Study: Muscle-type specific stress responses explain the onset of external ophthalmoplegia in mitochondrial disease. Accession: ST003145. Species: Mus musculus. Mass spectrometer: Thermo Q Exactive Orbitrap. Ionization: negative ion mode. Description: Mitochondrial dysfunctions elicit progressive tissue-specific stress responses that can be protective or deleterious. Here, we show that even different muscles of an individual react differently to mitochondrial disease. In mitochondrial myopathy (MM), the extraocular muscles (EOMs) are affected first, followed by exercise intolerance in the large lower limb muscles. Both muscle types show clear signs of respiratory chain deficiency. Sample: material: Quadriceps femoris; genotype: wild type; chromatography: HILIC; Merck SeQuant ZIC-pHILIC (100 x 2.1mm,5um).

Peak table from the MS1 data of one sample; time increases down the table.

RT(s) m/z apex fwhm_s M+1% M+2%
819 173.009 2.7e5 8 - -
820 101.061 3.3e5 21 - -
820 85.030 3.0e5 11 - -
822 60.990 2.2e6 8 - -
826 60.022 3.3e5 11 - -
831 59.014 3.0e6 27 - -
835 256.236 2.6e5 19 - -
838 74.025 3.6e5 12 - -
838 91.668 2.0e5 15 - -
839 59.997 2.8e5 14 - -
840 112.052 1.8e6 187 - -
840 209.030 4.3e5 13 - -
840 60.021 4.0e5 67 - -
841 85.030 3.2e5 20 - -
842 292.923 3.4e5 11 - -
844 89.002 4.4e5 62 - -
844 143.108 3.2e5 32 - -
851 59.997 4.0e5 36 - -
851 101.061 3.6e5 17 - -
851 87.045 1.9e5 14 - -
854 101.025 3.7e5 20 - -
856 61.006 8.2e6 7 - -
857 60.980 4.2e6 7 - -
862 176.936 3.8e5 48 - -
863 74.025 2.8e5 10 - -
864 62.013 3.0e5 16 - -
865 60.998 2.1e6 14 - -
868 61.006 8.3e6 5 - -
868 60.988 1.8e6 13 - -
869 89.022 5.6e5 14 - -
869 101.025 3.2e5 8 - -
869 237.124 2.1e5 12 - -
875 115.040 3.4e5 14 - -
880 103.015 5.1e5 11 - -
884 94.993 4.2e5 57 - -
884 89.003 4.1e5 43 - -
885 96.970 3.9e6 6 - -
887 90.972 2.6e5 13 - -
889 59.014 3.2e6 26 - -
889 283.264 3.1e5 18 - -
890 103.041 3.8e5 69 - -
891 60.980 6.7e6 8 - -
897 145.098 1.7e6 7 - -
899 61.006 6.5e6 7 - -
899 61.044 9.9e5 62 - -
900 163.061 2.9e5 11 - -
902 112.938 3.4e5 9 - -
903 145.098 4.9e6 12 - -
907 146.102 4.0e5 11 - -
909 84.009 1.7e6 57 - -
910 60.981 8.2e6 6 - -
913 227.202 2.5e5 7 - -
919 101.025 3.3e5 14 - -
919 283.264 2.6e5 17 - -
923 59.014 3.0e6 14 - -
923 71.014 3.5e5 11 - -
925 73.030 2.4e5 14 - -
926 89.027 5.5e5 13 - -
926 60.021 4.1e5 115 - -
926 103.041 3.4e5 26 - -
928 59.014 2.5e6 5 - -
929 61.006 5.8e6 5 - -
929 59.997 3.8e5 32 - -
932 89.022 5.2e5 11 - -
932 89.002 3.7e5 45 - -
933 101.061 4.0e5 149 - -
933 85.030 2.0e5 9 - -
934 61.006 8.4e6 5 - -
934 59.014 2.9e6 8 - -
940 237.125 3.4e5 9 - -
941 173.105 7.8e6 15 8 -
941 271.081 2.6e5 11 - -
945 131.083 7.3e5 15 - -
948 103.040 3.1e5 5 - -
950 114.056 2.7e5 14 - -
951 192.023 2.3e5 9 - -
953 59.014 2.8e6 18 - -
961 89.002 3.4e5 31 - -
963 61.012 6.4e5 11 - -
965 283.264 3.0e5 20 - -
965 74.025 2.6e5 8 - -
966 136.950 3.1e5 17 - -
969 60.991 5.4e6 13 - -
969 129.056 5.5e5 51 - -
969 101.025 2.9e5 24 - -
970 143.108 3.2e5 46 - -
972 60.979 2.8e6 7 - -
973 115.040 3.4e5 13 - -
976 103.041 3.8e5 17 - -
979 60.998 2.0e6 7 - -
981 60.942 8.8e5 12 - -
981 61.012 5.3e5 10 - -
982 59.997 3.5e5 30 - -
982 89.002 3.3e5 65 - -
985 84.009 1.5e6 154 - -
988 59.985 4.2e5 79 - -
988 71.014 3.2e5 11 - -
988 85.030 3.0e5 22 - -
994 103.041 4.1e5 14 - -
994 133.014 4.0e5 36 - -
